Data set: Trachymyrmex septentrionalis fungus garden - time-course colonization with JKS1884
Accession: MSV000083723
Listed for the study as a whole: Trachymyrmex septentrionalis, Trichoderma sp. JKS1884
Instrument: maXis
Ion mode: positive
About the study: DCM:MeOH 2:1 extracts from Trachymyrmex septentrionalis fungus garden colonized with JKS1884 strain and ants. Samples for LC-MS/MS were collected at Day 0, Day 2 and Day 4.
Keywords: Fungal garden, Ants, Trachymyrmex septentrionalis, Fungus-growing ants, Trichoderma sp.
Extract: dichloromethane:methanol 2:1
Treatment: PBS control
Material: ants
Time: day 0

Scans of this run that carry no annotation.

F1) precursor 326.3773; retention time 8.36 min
strong (>30%): 326.3766
medium (5-30%): 324.3208 284.2960 184.0757 140.1074
weak (<5%): 283.3307 258.1390 212.2387 166.0357 152.1440 146.0294 95.0923

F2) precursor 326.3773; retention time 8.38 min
strong (>30%): 326.3764
medium (5-30%): 284.2922 209.0771 195.8532 184.0751 111.1181
weak (<5%): 256.2667 253.0776 186.1059 179.0791 139.1151 112.1165

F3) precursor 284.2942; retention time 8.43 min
strong (>30%): 284.2939
medium (5-30%): 266.2829
weak (<5%): 282.2311 267.2833 252.2648 242.2473 239.2543 224.2362 196.2107 186.1916 182.1907 168.1790 154.1588 140.1485 127.1302 126.1278 114.1015 112.1145 109.1065 99.1023 98.1027 97.1049

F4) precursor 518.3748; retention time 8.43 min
strong (>30%): 417.2549 361.1913
medium (5-30%): 473.3152 418.2563 362.1954 305.1299 249.0681
weak (<5%): 474.3195 363.1967 306.1338

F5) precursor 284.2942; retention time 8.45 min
strong (>30%): 284.2929
medium (5-30%): 266.2822
weak (<5%): 282.2889 270.0647 267.2851 252.2726 250.2561 238.2528 210.2230 204.0811 194.2034 183.1875 177.0863 158.1560 143.1085 141.1581 124.1121 120.0837 112.1176 111.1240 98.1012 97.1058

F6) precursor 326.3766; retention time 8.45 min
strong (>30%): 324.3299 284.2971
medium (5-30%): 285.2981 282.3156 219.1310 203.0695 193.0283 121.9672

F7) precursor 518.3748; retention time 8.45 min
strong (>30%): 361.1913
medium (5-30%): 474.3181 473.3194 418.2511 417.2527 362.1936 305.1296 249.0675
weak (<5%): 474.7189 474.3617 419.2626 363.1948 362.1466 354.1222 306.1320 271.3253 270.3140 268.2038 206.1953 184.0747 173.0363 170.1873

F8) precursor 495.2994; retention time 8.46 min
strong (>30%): 495.2951 351.3435 350.3418
medium (5-30%): 493.5523 493.1980 430.2817 394.4246 357.1729 350.8580 300.3290 269.3051 269.1198 268.2919 245.1852 219.2113 183.1845 155.0170 152.0854 149.0213 146.0579 140.1458 135.1190

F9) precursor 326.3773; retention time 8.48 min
strong (>30%): 326.3765 284.2961
medium (5-30%): 324.3242 285.2940 282.3254
weak (<5%): 279.0944 242.1120 206.1907 195.0278 158.1621 128.0953

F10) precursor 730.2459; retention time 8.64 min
strong (>30%): 589.5521 184.0740
medium (5-30%): 603.4525 592.5779 591.5641 590.5598 588.5461 587.5364 585.5236 340.3848 340.2862 339.2875 337.2655 307.2901 259.2124 253.2876 185.0831 135.0859
weak (<5%): 392.2939 355.0611 337.2933 132.9884

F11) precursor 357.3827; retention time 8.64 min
strong (>30%): 312.3240
medium (5-30%): 355.4103 354.3786 313.3302 300.2888 285.3100 284.2996
weak (<5%): 355.2848 311.0233 254.0730 178.0906 163.1569 123.0842 95.0928

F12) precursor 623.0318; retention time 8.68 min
strong (>30%): 623.0320 558.0167 540.0052 477.9878
medium (5-30%): 620.7073 541.0089 478.9893 475.9933 457.9828 455.9878 415.9699 413.9754 393.9698 351.9606 331.9520
weak (<5%): 373.9654 353.9550 333.9494 329.9576 289.9409 287.9467 269.9374

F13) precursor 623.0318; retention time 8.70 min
strong (>30%): 623.0314 558.0159 540.0049 477.9872
medium (5-30%): 620.7082 541.0098 475.9917 455.9865 415.9733 413.9755 393.9700 353.9562 351.9580 331.9535 289.9426
weak (<5%): 559.0225 478.9891 457.9824 395.9662 373.9620 290.9279 287.9491

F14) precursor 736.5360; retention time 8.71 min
strong (>30%): 736.5352
weak (<5%): 734.8430 733.5159 718.5275 592.5676 556.4711 474.3779 473.2500 436.2305 426.2380 393.2285 348.3000 311.3225 203.0472 194.0283 193.0820 184.0735 181.1157 164.0116 138.9755 120.9671 113.0255

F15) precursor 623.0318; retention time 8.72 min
strong (>30%): 623.0317 558.0155 540.0051 477.9886
medium (5-30%): 620.7053 541.0089 475.9915 457.9807 455.9855 415.9718 413.9766 393.9710 353.9539 351.9591 331.9541 289.9419 269.9357
weak (<5%): 559.0190 478.9803 373.9636 349.9671 290.9272

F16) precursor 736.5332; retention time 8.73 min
strong (>30%): 736.5341
medium (5-30%): 597.4932 184.0751
weak (<5%): 734.6053 734.5497 733.4766 695.4420 675.4688 618.3847 591.5762 574.4791 515.4714 487.2743 466.1807 403.2774 364.2698 349.2290 267.0792 263.2364 185.0768 182.0810 164.0108

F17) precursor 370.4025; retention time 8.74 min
strong (>30%): 370.4013 326.3398
medium (5-30%): 368.4205 368.3675 353.3988 352.3911 327.3430 312.3268 286.3030 282.3169 116.1134
weak (<5%): 352.3458 350.1509 325.6901 310.3040 295.1869 294.0487 283.2649 276.1066 197.2144 168.0536 114.1331

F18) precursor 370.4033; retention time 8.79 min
strong (>30%): 370.4023 352.3920
medium (5-30%): 368.4164 368.3747 353.4020 327.3425 283.3153 282.3121 114.1334
weak (<5%): 309.3535 308.3260 285.9915 263.2007 254.1452 242.1436 231.1355 226.1806 170.1905 163.1471 134.1048 128.1482

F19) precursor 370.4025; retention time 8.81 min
strong (>30%): 370.4020
medium (5-30%): 368.4149 352.3912 312.3308 283.3231 282.3186
weak (<5%): 353.3936 324.3309 309.3378 292.0839 284.3273 284.2952 184.2187 179.1471 157.1437 157.0988 130.1239 128.1133 124.1231 123.1239 100.1203 97.1057

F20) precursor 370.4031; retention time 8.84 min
strong (>30%): 370.4023 368.3867 200.2030
medium (5-30%): 368.4223 353.3995 352.3951 327.3891 298.3036 285.3033 284.3007
weak (<5%): 312.3026 297.3436 272.2953 266.2834 256.2336 209.0918 201.2021 124.1192 116.0779 105.8902 97.0626 95.0892

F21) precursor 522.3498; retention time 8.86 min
strong (>30%): 520.5717 506.5536 378.3702 296.3290 270.3169 268.3009 254.2506
medium (5-30%): 327.0839 307.1479 286.3095 282.3192 257.3145 242.2875 239.1855 237.1152 212.2152 203.1739 185.1412 184.0094 149.1406 111.0838 95.0553

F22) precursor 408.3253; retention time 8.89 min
strong (>30%): 408.3251
medium (5-30%): 406.4231 392.3767 352.3872 351.2834 350.2773 268.1677 226.1613 188.1105 170.1013
weak (<5%): 406.1143 393.3756 367.3130 278.1759 265.1568 227.1788 225.0814 204.1149 198.1345 197.1400 186.1409 143.0728

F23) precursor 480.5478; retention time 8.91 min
strong (>30%): 480.5489
medium (5-30%): 328.3544 284.3309 228.2610
weak (<5%): 447.4185 403.2188 365.3012 341.3947 340.3748 338.3844 329.3601 308.2916 281.2783 256.3011 256.2681 243.0129 242.2890 232.1516 211.0946 170.9568 150.0259 125.1039

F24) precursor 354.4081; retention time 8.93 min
strong (>30%): 354.4084
medium (5-30%): 352.3570 312.3222
weak (<5%): 336.3206 311.3531 310.3466 284.2891 273.1805 273.1454 268.2989 254.2802 252.1450 209.2111 208.2121 185.0773 128.1166 124.9994 101.0856

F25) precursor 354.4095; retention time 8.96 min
strong (>30%): 354.4082
medium (5-30%): 352.3551 313.3251 312.3250
weak (<5%): 320.1649 311.3046 284.3030 255.2794 254.2874 254.2636 209.2091 188.1976 184.0712 183.1004 153.0393 103.9511 102.0956 101.0808 97.1054

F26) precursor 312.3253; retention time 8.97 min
strong (>30%): 312.3247
medium (5-30%): 294.3147
weak (<5%): 310.3056 295.3235 268.2972 256.2657 242.2490 239.2571 238.2603 232.0383 214.2166 196.1908 186.1845 154.1610 130.1293 123.1218 111.1217 109.1090 98.1050 97.1034 97.0674 95.0900

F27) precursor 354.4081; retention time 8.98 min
strong (>30%): 354.4083 312.3276
medium (5-30%): 352.3591
weak (<5%): 339.3320 324.3574 313.3319 310.3182 308.2983 292.3025 270.2832 254.2811 208.2077 184.0820 109.1098 100.0791 97.1068 97.0676

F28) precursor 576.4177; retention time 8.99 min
strong (>30%): 363.1721
medium (5-30%): 576.4096 476.3056 475.3007 421.2438 419.2353 364.1794 326.3742 324.3595 307.1103 270.3185 251.0450
weak (<5%): 574.6216 528.3615 420.2374 347.2868 309.3228 296.3315 239.2368 162.9116 123.1235 97.0639

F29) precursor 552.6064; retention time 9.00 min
strong (>30%): 552.6047 550.6240 296.3321
medium (5-30%): 534.5885 498.2777 497.2794 356.3878 300.3188 298.3024 297.3306 296.2935 284.3298 282.3103 282.2755 267.2665
weak (<5%): 441.2220 324.3618 299.3103 296.2565 268.3019 191.1767 147.1188

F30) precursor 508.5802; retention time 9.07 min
strong (>30%): 508.5799
medium (5-30%): 356.3885
weak (<5%): 506.5670 357.3861 340.3900 339.3724 338.3758 285.3333 284.3315 257.3022 256.2984
